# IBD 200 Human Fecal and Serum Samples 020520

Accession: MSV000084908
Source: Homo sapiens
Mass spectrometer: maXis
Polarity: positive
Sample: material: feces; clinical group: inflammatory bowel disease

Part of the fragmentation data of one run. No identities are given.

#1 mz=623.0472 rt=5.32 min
m/z 331.954=47 351.959=71 393.970=205 413.976=110 415.973=123 455.989=167 457.981=45 475.993=211 477.988=461 540.007=1000 541.008=119 558.016=293.

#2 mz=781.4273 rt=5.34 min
m/z 95.049=355 101.106=164 123.080=184 125.094=121 137.095=90 139.074=100 145.101=89 151.074=630 155.104=106 163.110=286 164.115=81 179.106=315 180.109=139 191.106=254 209.119=149 211.132=103 231.135=107 249.151=81 399.166=1000 400.171=261 749.375=371 750.377=280.

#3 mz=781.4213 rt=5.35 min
m/z 95.049=269 95.085=96 101.107=181 107.085=106 123.080=203 137.096=96 145.100=97 151.075=565 161.094=88 163.111=328 173.095=161 179.106=344 191.105=257 203.142=93 209.116=140 211.133=89 231.138=182 249.146=93 399.166=1000 400.168=280 749.375=307 750.380=131.

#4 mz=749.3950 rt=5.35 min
m/z 95.049=322 101.107=353 107.085=281 123.080=621 125.096=160 135.079=186 139.078=137 145.099=157 147.118=191 151.075=645 161.095=228 163.111=547 165.126=136 173.097=408 179.106=377 191.106=430 193.119=146 203.142=176 209.118=213 231.135=295 399.167=1000 400.166=268.

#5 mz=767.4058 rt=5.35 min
m/z 95.049=439 95.083=139 111.080=178 123.079=352 151.075=779 153.090=148 155.106=143 161.095=141 163.111=453 173.097=134 175.148=115 179.107=510 191.106=247 201.128=141 203.143=145 209.115=312 231.138=159 249.150=191 385.151=1000 386.153=322 717.350=112 735.359=154.

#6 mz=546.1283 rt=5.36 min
m/z 154.052=44 157.098=48 159.115=43 227.144=43 236.092=73 331.069=102 337.249=132 349.082=87 438.066=44 456.091=75 482.100=55 483.095=48 490.298=68 492.081=339 493.084=88 494.006=44 510.093=1000 511.093=315 512.104=61 528.103=581 529.108=196 530.122=72.

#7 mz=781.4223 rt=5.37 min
m/z 95.049=308 95.085=90 101.107=193 107.085=103 123.080=273 137.095=82 151.075=551 161.095=109 163.111=315 173.096=126 179.106=389 191.106=273 203.143=107 209.117=144 211.132=93 231.137=158 249.148=104 315.195=80 399.166=1000 400.169=235 749.375=326 750.379=158.

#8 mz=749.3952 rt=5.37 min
m/z 95.049=333 95.085=169 101.107=199 107.084=165 121.100=108 123.080=453 135.080=127 145.100=164 151.075=829 161.096=196 163.111=457 173.095=183 175.111=126 179.106=500 191.106=474 203.143=180 209.117=149 211.134=105 231.138=285 249.146=157 399.166=1000 400.167=276.

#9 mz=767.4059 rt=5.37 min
m/z 95.049=306 95.083=140 123.080=335 125.096=121 145.100=159 151.074=695 161.096=176 163.110=339 173.094=140 175.112=152 179.106=484 191.105=244 203.143=158 209.116=147 211.130=129 231.137=133 385.150=1000 386.149=133 399.166=119 717.348=121 735.367=192 736.363=187.

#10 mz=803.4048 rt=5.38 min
m/z 151.072=29 181.084=45 390.224=63 391.228=28 422.252=28 443.122=24 573.189=30 587.183=41 630.261=22 671.258=61 672.258=67 687.295=34 688.262=25 688.309=49 703.285=115 704.290=51 753.299=86 754.307=32 771.308=429 771.358=1000 772.358=398 773.367=108.

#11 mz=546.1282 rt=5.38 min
m/z 185.133=78 211.092=96 236.092=59 295.241=87 319.237=65 331.069=116 337.254=169 347.062=65 349.083=75 438.111=54 456.083=96 467.089=87 474.099=97 492.086=442 493.085=182 494.009=59 510.092=1000 511.097=453 512.106=87 528.103=855 529.107=435 530.110=55.

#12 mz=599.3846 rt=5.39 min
m/z 119.086=90 120.044=415 122.061=78 159.117=174 209.092=180 213.163=152 227.143=111 253.159=76 291.129=138 299.139=77 317.224=121 335.235=383 336.239=93 337.252=353 338.253=124 348.193=129 456.290=1000 457.295=356 458.299=115 474.297=202 545.335=784 546.338=372.

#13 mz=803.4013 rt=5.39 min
m/z 181.085=46 390.222=72 513.117=28 543.177=51 543.226=30 601.705=25 658.254=43 671.257=65 672.263=60 673.281=39 687.283=49 688.272=28 703.278=80 704.285=48 705.298=29 753.299=168 754.310=85 771.316=1000 771.347=863 772.322=345 773.331=122 773.357=135.

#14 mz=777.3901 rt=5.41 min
m/z 95.049=261 95.085=80 101.107=175 107.084=91 123.079=204 137.096=92 151.075=470 163.111=269 173.096=138 175.111=75 179.107=371 191.106=260 203.142=89 209.117=133 211.131=83 231.138=181 249.149=116 315.194=77 399.166=1000 400.168=209 749.376=360 750.384=115.

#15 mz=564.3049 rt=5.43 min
m/z 133.084=607 196.862=467 275.130=582 307.152=623 321.131=566 355.265=475 381.120=467 393.217=475 431.281=500 505.199=721 510.127=516 546.289=1000 548.285=582 561.338=623.

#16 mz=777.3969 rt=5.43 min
m/z 95.049=323 101.107=179 107.085=109 123.080=225 135.117=92 145.101=93 151.075=427 163.112=372 173.096=146 175.111=107 179.106=397 191.107=290 193.122=94 203.143=121 209.117=155 211.133=95 231.138=121 249.147=112 399.166=1000 400.169=219 749.372=268 750.374=114.

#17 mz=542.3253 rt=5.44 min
m/z 197.132=121 199.148=151 213.162=175 225.163=91 227.143=123 243.139=545 244.138=128 245.153=156 253.160=109 271.168=78 307.242=653 308.247=191 317.228=101 325.250=121 335.237=378 336.239=164 353.247=1000 354.250=311 371.258=189 447.245=86 505.197=89 510.096=108.

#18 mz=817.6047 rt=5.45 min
m/z 245.151=15 319.243=13 337.251=45 338.254=11 355.263=964 356.267=249 357.270=47 371.256=11 373.273=1000 374.277=277 375.283=29 391.284=42 392.285=11 799.568=11.

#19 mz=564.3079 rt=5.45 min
m/z 157.082=599 211.092=489 355.264=350 431.277=350 432.290=484 433.215=336 447.243=834 466.251=539 469.228=359 505.203=286 507.220=281 515.230=350 546.287=1000 547.291=387 562.289=429.

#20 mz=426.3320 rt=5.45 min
m/z 121.102=60 133.103=49 145.101=70 147.118=64 157.098=45 159.115=135 173.131=53 199.148=73 213.164=94 227.142=75 227.182=92 245.152=115 254.203=62 255.210=53 261.184=63 337.250=47 355.263=1000 356.265=260 357.269=59 373.270=64 393.210=108 411.221=145.

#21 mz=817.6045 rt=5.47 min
m/z 119.083=14 151.076=11 215.180=11 245.154=16 247.169=10 337.252=35 338.255=15 355.200=13 355.263=1000 356.268=278 357.272=20 358.278=11 371.253=16 373.274=932 374.277=269 375.281=26 391.289=34 392.292=13 729.352=11.

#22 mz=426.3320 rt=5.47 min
m/z 133.101=72 145.102=112 147.115=76 199.149=51 207.136=69 211.146=54 213.164=53 227.178=57 241.192=46 247.171=66 254.201=81 255.208=93 261.190=52 273.184=115 313.220=53 319.243=62 337.250=51 355.264=1000 356.269=371 357.265=55 373.272=73 393.217=49.

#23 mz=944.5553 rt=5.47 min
m/z 129.054=122 141.017=96 147.064=136 159.030=125 163.062=112 163.148=73 177.038=76 193.161=77 203.181=69 269.068=69 309.122=83 323.097=98 405.355=67 423.362=957 424.365=260 441.374=1000 442.379=328 542.304=81 581.381=68 599.391=168 600.407=92 618.405=61.

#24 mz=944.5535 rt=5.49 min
m/z 135.114=55 141.017=62 159.026=80 163.060=102 177.038=89 177.167=90 191.182=60 203.177=110 217.201=82 287.079=58 315.268=76 405.354=81 423.363=995 424.369=174 425.371=59 441.374=1000 442.375=306 459.383=58 599.390=227 600.391=94 617.404=128 635.415=80.

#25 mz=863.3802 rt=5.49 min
m/z 107.085=76 109.064=77 123.081=62 151.073=85 153.090=122 163.111=133 175.113=52 179.106=82 191.103=73 193.122=52 286.069=118 297.183=72 315.193=92 408.145=521 409.145=132 660.277=49 678.295=1000 679.288=406 680.293=71 681.293=52 710.313=157 711.319=91.

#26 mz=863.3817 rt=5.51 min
m/z 107.085=146 123.080=189 137.094=67 151.075=269 153.091=161 163.111=146 179.107=116 191.105=139 193.124=116 201.128=67 209.116=151 286.069=75 297.183=85 315.196=114 333.206=75 340.079=72 408.144=976 409.147=189 660.280=119 678.292=1000 679.295=382 680.293=120.

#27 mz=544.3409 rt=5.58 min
m/z 119.085=193 121.101=297 133.100=171 145.102=262 147.116=248 149.132=193 159.116=525 161.132=305 175.110=157 175.153=171 185.132=263 199.148=257 213.162=193 227.142=160 236.093=298 337.251=584 338.257=274 355.262=284 490.298=1000 491.297=453 508.307=391 509.307=195.

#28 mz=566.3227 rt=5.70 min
m/z 227.143=48 236.089=39 319.242=113 337.250=87 413.267=73 490.294=117 491.298=69 522.321=44 530.286=234 531.297=52 548.297=1000 549.302=403 550.308=77 564.260=72 564.295=91.

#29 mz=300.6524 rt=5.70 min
m/z 95.082=45 107.084=53 135.112=40 136.040=38 147.080=1000 148.083=88 163.005=40 185.127=39 221.091=35 282.112=186 283.108=52 296.066=34.

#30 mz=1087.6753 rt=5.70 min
m/z 155.073=17 163.060=15 337.250=49 338.250=36 490.295=479 491.298=111 492.302=24 508.307=389 509.312=114 526.316=622 527.319=178 528.330=41 542.322=15 544.325=1000 545.330=434 546.120=18 546.334=109 566.313=16 588.293=41 589.305=16 1067.266=15.

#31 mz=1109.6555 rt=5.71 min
m/z 231.118=16 371.195=13 490.299=19 491.297=27 526.321=21 544.321=68 545.327=41 546.326=27 549.540=15 566.309=1000 567.313=389 568.314=111 569.327=39 589.296=15.

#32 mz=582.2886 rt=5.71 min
m/z 133.084=713 135.076=643 155.070=693 355.258=723 492.312=1000 502.383=812 520.272=871 539.274=584 579.352=841.

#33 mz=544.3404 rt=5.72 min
m/z 136.039=123 145.101=91 154.049=89 159.116=159 185.133=114 199.148=216 209.132=216 211.148=97 213.163=210 218.081=169 227.143=351 227.180=130 236.092=450 241.193=95 293.226=118 295.241=131 319.242=381 320.246=114 337.252=903 338.256=228 490.295=1000 491.297=336.

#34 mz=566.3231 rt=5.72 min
m/z 123.039=46 227.146=50 235.136=40 279.122=39 292.023=38 337.254=90 338.253=58 413.271=86 490.292=122 491.304=71 512.273=37 530.283=171 531.300=115 546.277=42 548.301=1000 549.305=326 550.305=78 563.301=38 564.291=158 564.364=57.

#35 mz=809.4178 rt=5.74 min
m/z 95.085=251 107.084=220 121.101=136 123.081=379 137.096=219 147.117=168 151.075=1000 153.092=241 159.115=167 161.095=266 163.111=628 173.095=252 179.107=540 191.106=323 209.117=187 297.182=193 315.197=259 385.150=642 386.153=144 717.348=142 777.372=534 778.374=225.

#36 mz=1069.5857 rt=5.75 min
m/z 127.037=49 129.053=60 145.049=271 147.066=37 163.059=44 217.193=91 323.102=44 405.350=227 406.355=111 423.363=1000 424.367=326 425.370=52 441.370=129 567.402=327 568.406=172 569.411=43 581.377=78 585.417=57 599.392=96 600.397=40 743.440=84 924.510=48.

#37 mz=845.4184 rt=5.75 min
m/z 95.088=97 107.085=103 356.099=79 452.193=87 464.263=165 538.833=78 543.221=89 670.273=87 713.270=116 721.295=77 745.301=201 747.305=94 753.344=232 785.374=114 813.373=1000 814.368=598 815.383=131.

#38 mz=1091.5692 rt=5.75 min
m/z 155.070=1000 490.287=424 508.305=620 526.322=637 544.323=855 545.333=380 645.092=318 845.393=626 846.390=436 1033.215=391.

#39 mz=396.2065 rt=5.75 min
m/z 93.069=212 95.050=95 95.084=297 97.064=142 99.092=227 100.099=163 101.107=1000 105.069=124 107.086=352 109.065=145 109.100=290 119.087=179 123.080=496 133.101=114 137.095=204 145.101=97 151.074=396 151.115=94 161.095=270 179.106=111 299.065=809 300.069=205.

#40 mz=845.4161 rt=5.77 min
m/z 153.089=90 207.098=54 326.146=58 399.162=56 495.227=52 543.220=50 589.723=52 686.267=52 713.272=87 716.294=54 730.282=77 745.295=212 746.299=197 753.351=87 754.346=93 785.363=110 786.383=95 813.369=1000 814.377=338 815.388=187 829.336=55 843.387=55.

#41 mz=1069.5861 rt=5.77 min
m/z 85.028=43 127.037=68 145.049=278 147.065=44 191.181=41 205.157=42 405.351=240 406.357=44 423.362=1000 424.364=340 425.375=56 441.367=59 567.406=246 568.411=116 581.380=89 582.384=60 586.424=47 599.390=94 600.405=55 725.444=54 845.405=62 923.495=40.

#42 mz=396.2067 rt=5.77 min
m/z 93.068=115 95.086=189 99.091=482 100.097=163 101.107=1000 105.070=123 107.085=411 109.102=329 119.085=149 121.065=141 121.100=134 123.080=413 133.103=255 137.095=286 151.075=279 151.112=117 161.095=226 162.099=132 163.110=139 175.110=107 299.066=812 300.075=285.

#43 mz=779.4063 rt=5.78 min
m/z 95.049=1000 96.053=193 107.084=80 113.059=70 123.079=228 145.099=82 147.114=51 151.075=586 152.078=112 153.091=82 161.098=140 163.112=105 179.106=169 181.121=140 189.090=140 207.099=81 217.124=52 225.114=60 295.169=59 399.164=155 747.361=259 748.368=102.

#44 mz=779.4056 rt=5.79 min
m/z 95.049=1000 96.052=97 97.064=56 101.106=87 107.085=100 109.064=64 123.080=247 139.072=49 145.101=108 151.075=749 153.090=94 161.095=172 179.107=240 181.121=76 189.091=135 207.101=59 208.104=86 217.120=53 313.181=74 399.165=133 747.362=277 748.356=51.

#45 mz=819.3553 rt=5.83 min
m/z 95.085=121 101.107=130 107.085=212 123.081=310 137.097=127 147.116=162 151.074=1000 153.090=178 161.096=154 163.111=426 165.126=106 173.097=131 175.110=107 179.106=379 191.106=313 209.117=192 219.138=108 297.185=207 315.196=178 399.166=536 791.387=459 792.390=125.

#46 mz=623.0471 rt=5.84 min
m/z 289.941=70 331.953=89 351.960=50 393.970=186 413.975=73 415.974=98 455.989=168 457.985=69 475.994=197 477.989=375 478.988=44 540.007=1000 541.009=135 558.018=282.

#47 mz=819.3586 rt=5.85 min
m/z 95.085=197 107.084=190 109.099=137 123.081=376 135.080=191 147.117=163 151.074=1000 153.090=172 161.096=214 163.111=697 173.094=197 177.127=172 179.106=664 191.107=330 201.124=142 209.117=316 231.139=165 297.186=304 315.194=232 399.166=671 791.386=525 792.390=162.

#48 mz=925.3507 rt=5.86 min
m/z 137.056=45 293.133=49 716.268=189 717.266=71 748.226=49 748.292=1000 749.301=379 750.302=69 894.313=41.

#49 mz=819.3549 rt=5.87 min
m/z 101.107=136 107.085=309 125.096=108 137.060=99 137.097=119 147.116=140 151.076=1000 161.096=121 163.110=280 173.096=111 175.110=143 179.107=408 191.108=215 193.124=211 219.142=111 231.139=140 297.182=242 315.193=190 333.208=103 399.167=435 406.130=118 791.379=325.

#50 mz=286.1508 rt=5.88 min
m/z 115.054=1000 116.057=75 117.070=42 135.044=586 143.047=436 144.049=52 151.097=33 159.045=117 171.043=466 172.048=49 173.060=172 185.097=38 201.055=806 202.056=100 242.051=45.

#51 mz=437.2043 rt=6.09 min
m/z 107.086=699 123.041=403 123.082=524 133.099=553 149.134=301 161.130=1000 175.145=374 184.908=340 255.212=291 303.121=529.

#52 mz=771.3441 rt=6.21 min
m/z 95.049=869 95.085=185 97.065=181 107.085=266 109.099=185 123.081=647 135.083=181 137.096=235 151.075=1000 153.091=154 161.095=292 163.111=664 173.095=274 175.111=136 179.105=511 191.107=473 211.133=146 231.139=240 249.147=193 404.089=396 421.115=969 422.118=280.

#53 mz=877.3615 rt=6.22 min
m/z 153.094=70 163.111=82 227.147=66 271.122=63 323.148=54 353.157=66 364.842=54 368.269=58 383.199=58 412.066=54 418.058=96 436.066=1000 437.072=403 438.086=137 454.081=151 528.136=58 768.273=87 827.297=55 828.312=84 845.316=125 846.298=80.

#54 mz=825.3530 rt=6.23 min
m/z 95.050=54 151.110=35 191.106=37 221.088=46 221.116=40 255.120=42 372.209=39 380.994=35 477.069=44 605.321=37 793.303=1000 794.306=520 795.312=191 796.316=45.

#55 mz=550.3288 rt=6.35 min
m/z 97.065=248 159.119=203 349.152=210 353.195=203 532.298=1000 533.307=525 547.359=248 548.292=238.

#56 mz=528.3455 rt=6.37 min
m/z 119.085=159 121.101=269 133.102=325 135.116=303 136.040=159 149.132=243 154.049=155 161.132=404 163.111=243 175.147=466 177.126=383 189.162=178 201.163=520 215.180=465 218.081=177 229.159=193 236.091=681 321.258=333 339.269=587 340.270=177 492.311=1000 493.314=264.

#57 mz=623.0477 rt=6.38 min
m/z 289.945=49 331.953=112 351.957=102 393.968=182 395.963=56 413.977=98 415.974=122 455.989=223 475.995=146 477.989=405 540.008=1000 541.007=112 558.019=322.

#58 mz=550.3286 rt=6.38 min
m/z 123.042=64 265.145=54 532.303=1000 533.311=156 547.365=126 548.365=86.

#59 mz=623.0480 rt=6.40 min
m/z 331.952=145 351.961=90 352.946=50 393.970=170 395.969=45 413.975=110 415.974=115 455.989=165 457.987=58 475.995=210 477.989=340 478.986=48 540.005=1000 541.013=93 558.016=337.

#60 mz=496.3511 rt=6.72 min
m/z 86.095=127 104.107=314 105.114=39 123.039=29 125.000=64 181.023=27 184.073=1000 185.079=71 313.281=97 478.323=48.
